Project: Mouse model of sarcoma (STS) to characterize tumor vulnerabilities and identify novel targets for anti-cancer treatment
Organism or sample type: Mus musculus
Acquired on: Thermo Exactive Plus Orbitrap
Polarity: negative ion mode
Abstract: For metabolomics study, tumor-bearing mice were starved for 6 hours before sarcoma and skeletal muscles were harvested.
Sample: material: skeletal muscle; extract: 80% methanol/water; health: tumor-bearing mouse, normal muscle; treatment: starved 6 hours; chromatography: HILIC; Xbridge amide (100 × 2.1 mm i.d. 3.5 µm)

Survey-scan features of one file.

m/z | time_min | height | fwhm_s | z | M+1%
80.965 | 3.73 | 2.7e4 | 39 | - | -
213.150 | 3.73 | 1.2e4 | 10 | - | -
162.049 | 3.73 | 9.8e3 | 19 | - | -
165.979 | 3.73 | 6.1e3 | 6 | - | -
117.062 | 3.75 | 3.1e4 | 12 | - | -
113.061 | 3.75 | 8.6e3 | 29 | - | -
249.042 | 3.77 | 2.3e4 | 13 | - | -
117.038 | 3.77 | 1.4e4 | 9 | - | -
288.157 | 3.77 | 1.1e4 | 8 | - | -
205.053 | 3.79 | 1.8e5 | 19 | - | -
139.001 | 3.79 | 7.6e4 | 23 | - | -
78.959 | 3.79 | 4.9e4 | 52 | - | -
382.276 | 3.79 | 4.4e4 | 9 | 1 | 25
204.056 | 3.79 | 3.4e4 | 22 | - | -
235.109 | 3.79 | 1.8e4 | 14 | - | -
154.975 | 3.79 | 1.8e4 | 15 | - | -
736.495 | 3.79 | 1.4e4 | 18 | - | -
162.041 | 3.79 | 1.2e4 | 14 | - | -
100.041 | 3.79 | 1.1e4 | 28 | - | -
306.049 | 3.79 | 1.1e4 | 6 | - | -
348.088 | 3.79 | 1.1e4 | 18 | - | -
99.020 | 3.79 | 1.1e4 | 31 | - | -
141.067 | 3.79 | 9.9e3 | 34 | - | -
131.046 | 3.79 | 9.0e3 | 6 | - | -
87.045 | 3.81 | 1.3e5 | 28 | - | -
179.056 | 3.81 | 8.6e4 | 58 | 1 | 9
207.015 | 3.81 | 2.9e4 | 18 | - | -
173.540 | 3.81 | 2.7e4 | 6 | - | -
343.069 | 3.81 | 1.8e4 | 8 | - | -
83.025 | 3.81 | 1.7e4 | 77 | - | -
216.099 | 3.81 | 1.6e4 | 14 | - | -
112.955 | 3.81 | 1.6e4 | 38 | - | -
819.590 | 3.81 | 1.4e4 | 10 | - | -
86.025 | 3.81 | 1.3e4 | 104 | - | -
233.048 | 3.81 | 1.2e4 | 23 | - | -
146.054 | 3.81 | 1.1e4 | 31 | - | -
262.087 | 3.81 | 1.1e4 | 9 | - | -
135.945 | 3.81 | 1.1e4 | 66 | - | -
309.040 | 3.81 | 1.0e4 | 6 | - | -
217.119 | 3.83 | 1.3e5 | 25 | 1 | 13
